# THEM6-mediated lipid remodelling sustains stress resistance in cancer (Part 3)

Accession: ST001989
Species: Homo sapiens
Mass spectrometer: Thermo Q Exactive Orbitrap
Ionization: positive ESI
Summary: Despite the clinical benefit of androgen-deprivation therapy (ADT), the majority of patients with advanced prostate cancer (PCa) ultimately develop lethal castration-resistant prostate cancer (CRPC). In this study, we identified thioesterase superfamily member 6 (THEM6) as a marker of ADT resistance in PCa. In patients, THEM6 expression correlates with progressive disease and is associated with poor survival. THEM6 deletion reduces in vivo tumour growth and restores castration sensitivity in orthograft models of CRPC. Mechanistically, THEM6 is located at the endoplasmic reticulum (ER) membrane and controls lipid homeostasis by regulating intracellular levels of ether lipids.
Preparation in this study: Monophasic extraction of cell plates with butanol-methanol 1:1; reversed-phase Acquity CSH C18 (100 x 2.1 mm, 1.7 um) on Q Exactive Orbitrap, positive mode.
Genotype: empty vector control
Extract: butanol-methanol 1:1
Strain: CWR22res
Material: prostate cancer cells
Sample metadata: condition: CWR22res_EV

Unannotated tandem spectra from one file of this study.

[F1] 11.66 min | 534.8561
142.948   100%; 240.924   77%; 158.031   8%; 518.258   7%; 150.910   6%; 417.042   6%; 179.022   6%; 314.036   6%; 159.030   6%; 130.087   5%

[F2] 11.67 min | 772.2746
239.094   100%; 295.103   69%; 184.072   59%; 221.084   44%; 606.685   37%; 400.413   36%; 483.337   34%; 313.114   34%; 53.942   28%

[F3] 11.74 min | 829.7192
184.073   100%; 688.627   14%; 434.738   4%; 151.919   4%

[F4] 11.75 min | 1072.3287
355.068   100%; 356.070   54%; 1064.276   47%; 847.193   46%; 860.995   43%; 521.722   43%; 704.313   41%; 247.935   39%; 849.444   39%; 433.490   37%

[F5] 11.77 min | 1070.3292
355.068   100%; 359.026   76%; 371.099   50%; 700.043   46%; 811.612   43%; 119.880   34%; 141.038   33%; 117.929   31%

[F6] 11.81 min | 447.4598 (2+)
447.458   100%; 340.321   16%; 268.300   15%; 341.353   11%; 539.204   8%; 453.351   8%; 487.204   7%; 691.131   7%; 91.295   7%; 174.875   7%

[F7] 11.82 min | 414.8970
120.966   100%; 218.942   12%; 327.171   3%

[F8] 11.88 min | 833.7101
184.073   100%; 185.077   37%; 186.078   22%; 585.837   8%; 640.979   7%; 177.876   6%; 163.839   6%

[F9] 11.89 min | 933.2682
462.025   100%; 565.813   87%; 237.137   78%; 67.930   74%

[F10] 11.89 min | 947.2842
495.419   100%; 91.295   96%; 230.468   93%; 231.231   89%; 232.412   85%; 129.615   77%; 112.818   71%; 104.451   69%

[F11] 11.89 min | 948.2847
360.882   100%; 262.906   83%; 412.423   78%; 768.120   66%; 433.221   64%; 190.823   56%; 354.740   55%; 68.901   45%

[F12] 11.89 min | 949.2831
429.460   100%; 631.858   98%; 265.204   92%; 181.801   89%

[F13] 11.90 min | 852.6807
793.611   100%; 852.673   73%; 86.096   49%; 511.967   28%; 724.375   24%; 214.957   21%; 512.546   21%; 476.923   20%; 196.895   20%; 139.005   19%

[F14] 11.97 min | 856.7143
184.073   100%; 856.712   7%

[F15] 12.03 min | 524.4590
144.093   100%; 132.093   76%; 268.216   76%; 253.192   72%; 175.147   67%; 145.100   58%; 219.826   57%; 193.149   53%; 171.117   52%; 132.014   47%

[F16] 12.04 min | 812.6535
339.288   100%; 555.871   20%; 805.188   20%; 238.794   19%; 318.781   18%; 285.099   17%; 285.863   16%; 60.981   16%; 84.916   15%; 71.896   14%

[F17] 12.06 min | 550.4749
253.195   100%; 255.150   56%; 221.974   52%; 407.756   49%; 141.179   49%; 250.156   47%; 132.093   47%; 81.029   43%; 67.950   42%

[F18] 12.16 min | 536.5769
536.576   100%; 227.093   5%; 142.000   4%; 62.047   4%

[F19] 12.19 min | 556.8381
262.906   100%; 164.930   11%; 87.888   6%; 64.544   5%

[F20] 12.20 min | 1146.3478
355.065   100%; 623.468   60%; 526.069   53%; 512.812   52%; 455.349   47%; 341.769   46%; 106.954   45%; 83.930   38%

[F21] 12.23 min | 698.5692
313.273   100%; 565.553   55%; 404.845   32%; 166.075   11%; 85.101   11%; 53.994   10%

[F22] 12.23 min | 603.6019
315.279   100%; 568.560   97%; 314.276   71%; 316.280   51%; 566.555   36%; 570.033   32%; 173.856   32%; 176.976   32%; 438.348   31%; 57.070   31%

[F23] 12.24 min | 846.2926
184.073   100%; 239.095   11%; 225.043   6%; 197.850   5%; 369.118   5%; 313.110   4%; 793.016   4%; 140.120   3%; 113.019   3%

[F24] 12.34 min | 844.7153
184.073   100%; 844.704   8%; 819.543   3%

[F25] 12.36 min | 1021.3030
96.461   100%; 129.958   82%; 82.347   74%

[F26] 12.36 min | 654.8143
262.906   100%; 360.881   13%; 164.930   8%; 433.765   6%; 397.798   6%; 457.873   6%; 327.749   6%; 176.801   5%

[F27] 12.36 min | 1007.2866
958.034   100%; 219.759   90%; 735.362   85%; 499.948   85%; 112.022   80%; 75.070   73%; 146.994   62%

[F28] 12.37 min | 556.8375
262.906   100%; 164.930   12%; 146.302   6%; 181.281   5%; 91.291   5%; 64.534   5%; 62.614   4%; 64.317   4%; 60.425   4%

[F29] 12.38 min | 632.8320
240.925   100%; 142.948   44%; 596.409   11%; 319.272   10%; 630.445   9%; 165.072   9%; 91.004   9%; 108.938   7%; 99.024   7%

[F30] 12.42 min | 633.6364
264.267   100%; 265.272   43%; 393.789   33%; 613.152   27%; 252.270   23%
